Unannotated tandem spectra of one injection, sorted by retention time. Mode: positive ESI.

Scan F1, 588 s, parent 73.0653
strong (>30%): 73.0655
medium (5-30%): 69.6217 56.0502 53.4217

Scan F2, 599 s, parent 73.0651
strong (>30%): 73.0653
medium (5-30%): 62.6956 56.0501

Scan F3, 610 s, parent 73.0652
strong (>30%): 73.0652
medium (5-30%): 70.6796 61.8094 59.8823 59.0106 53.4213 52.3224

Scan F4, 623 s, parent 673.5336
strong (>30%): 117.0728 75.0266
medium (5-30%): 328.2640 304.2289 286.2186 93.0369
weak (<5%): 360.2366

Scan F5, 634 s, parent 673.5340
strong (>30%): 117.0729 75.0265
medium (5-30%): 328.2655 304.2294 286.2181 93.0369
weak (<5%): 305.2314

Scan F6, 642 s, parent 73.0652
strong (>30%): 73.0651
medium (5-30%): 66.5481 59.4452

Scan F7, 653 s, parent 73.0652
strong (>30%): 73.0653
medium (5-30%): 71.3280

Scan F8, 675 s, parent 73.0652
strong (>30%): 73.0653 69.2810 54.5014 54.1258 50.8028 50.0839

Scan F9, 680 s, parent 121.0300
strong (>30%): 121.0280 113.9399 74.9056 59.0498

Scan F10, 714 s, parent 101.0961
strong (>30%): 74.0968 59.0610 58.0657
medium (5-30%): 55.0547

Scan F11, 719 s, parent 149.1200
strong (>30%): 121.0283 73.0653 59.0497
medium (5-30%): 113.9356

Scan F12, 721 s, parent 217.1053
strong (>30%): 217.1042 155.0697
medium (5-30%): 173.0809 111.0442
weak (<5%): 107.0640

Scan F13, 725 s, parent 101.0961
strong (>30%): 59.0609 58.0656
medium (5-30%): 78.2963 74.0970 63.8011 55.2723 50.6398

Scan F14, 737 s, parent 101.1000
strong (>30%): 74.0970 59.0610
medium (5-30%): 51.9101

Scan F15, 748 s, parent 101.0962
strong (>30%): 59.0610
medium (5-30%): 97.4089 75.4031 73.5527 58.0658

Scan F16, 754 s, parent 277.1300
strong (>30%): 157.0493
medium (5-30%): 133.0495 129.0181 115.0387 90.0248

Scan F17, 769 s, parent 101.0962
strong (>30%): 59.0610
medium (5-30%): 74.0969 58.0659 53.9784

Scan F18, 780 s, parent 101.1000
strong (>30%): 59.0609
medium (5-30%): 83.9778 74.0970 58.0656

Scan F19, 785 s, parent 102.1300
strong (>30%): 102.1279
medium (5-30%): 74.0968
weak (<5%): 92.8827 72.0319 58.0657

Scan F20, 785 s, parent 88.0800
strong (>30%): 70.0656
medium (5-30%): 60.9511

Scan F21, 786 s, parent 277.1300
strong (>30%): 157.0490
medium (5-30%): 199.9747 158.0522 144.1320 129.0178 115.0387 94.0308 72.9684
weak (<5%): 55.9856

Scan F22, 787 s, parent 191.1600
strong (>30%): 150.0263 149.0233
medium (5-30%): 151.0283 119.0491 59.0498

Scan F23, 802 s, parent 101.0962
strong (>30%): 59.0610
medium (5-30%): 94.2336 74.0969 63.3306 61.1954 58.0657

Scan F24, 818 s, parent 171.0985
strong (>30%): 171.0988
medium (5-30%): 89.0713 87.0229 69.0704

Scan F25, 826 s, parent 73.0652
strong (>30%): 73.0652
medium (5-30%): 64.6048

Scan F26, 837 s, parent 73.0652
strong (>30%): 73.0653 63.6237 63.4156 59.3699 51.9081 51.1081 50.7822

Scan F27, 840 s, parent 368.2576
strong (>30%): 368.2572
medium (5-30%): 331.8837 281.7904 124.8946 97.8722 94.1286 82.0450
weak (<5%): 53.0749

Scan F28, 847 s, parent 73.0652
strong (>30%): 73.0651
medium (5-30%): 71.2780 68.2150 67.0388 60.2648 59.4395 56.0499 54.5561 54.2055 53.4181

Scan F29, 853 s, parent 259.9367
strong (>30%): 219.0535 191.0585
medium (5-30%): 237.0647 209.0696 173.0480 149.0122 147.0324 131.0017
weak (<5%): 176.0000 165.0436 154.9320 84.9601

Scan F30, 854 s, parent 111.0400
strong (>30%): 97.0097 88.0235 88.0046 79.0183 70.0131 56.9655
medium (5-30%): 98.9615 98.0074 89.0022
weak (<5%): 106.0149 69.0704

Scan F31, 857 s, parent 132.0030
strong (>30%): 117.9594 115.9640 97.0097 89.0022 88.0045
medium (5-30%): 113.9636 98.9613 98.0074 90.9479 72.9376
weak (<5%): 116.9731 100.0145 79.0180 78.9994 73.0653

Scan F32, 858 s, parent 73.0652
strong (>30%): 73.0652
medium (5-30%): 64.9682 56.0501 55.5385 54.3942 51.5050 50.2924

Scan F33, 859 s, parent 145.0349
strong (>30%): 122.0191 104.0088
medium (5-30%): 126.9717 121.9658 103.9557 100.1121 85.9457
weak (<5%): 84.9601 81.0148 78.9976

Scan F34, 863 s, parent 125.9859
strong (>30%): 84.9600
medium (5-30%): 113.9639 85.9460 84.9381 81.0702 67.9352 56.9655
weak (<5%): 72.9184

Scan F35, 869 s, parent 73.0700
strong (>30%): 60.2648 56.0500 55.0547 51.8692 51.4287

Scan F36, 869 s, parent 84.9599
strong (>30%): 84.9601 67.0172 56.9655
medium (5-30%): 80.9425 67.0548

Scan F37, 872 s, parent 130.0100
strong (>30%): 113.9635 87.0043
medium (5-30%): 111.9683 96.0095 72.9376
weak (<5%): 115.9636 112.9665 88.0758 70.9423

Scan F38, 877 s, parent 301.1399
strong (>30%): 301.1396 254.8887 237.9067 236.8777 219.8969 208.8824 206.8876
medium (5-30%): 290.9927 245.0757 237.8819 226.8926 224.8976 218.8674 204.7975 190.8708 113.9632 93.8907 57.0702

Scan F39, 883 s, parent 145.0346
strong (>30%): 122.0191
medium (5-30%): 126.9717 121.9659 104.0088 103.9558 100.1122 85.9458 84.9600 78.9973
weak (<5%): 97.0078

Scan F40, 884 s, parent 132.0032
strong (>30%): 113.9637 88.0046 72.9376
medium (5-30%): 117.9595 115.9640 98.0074 97.0097 90.9480 89.0022 73.0653
weak (<5%): 60.0450

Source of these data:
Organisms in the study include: Bacteria, Fungi
Mass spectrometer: Q Exactive Plus
This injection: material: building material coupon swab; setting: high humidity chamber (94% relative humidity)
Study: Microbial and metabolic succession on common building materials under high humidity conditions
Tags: metabolomics, built environment
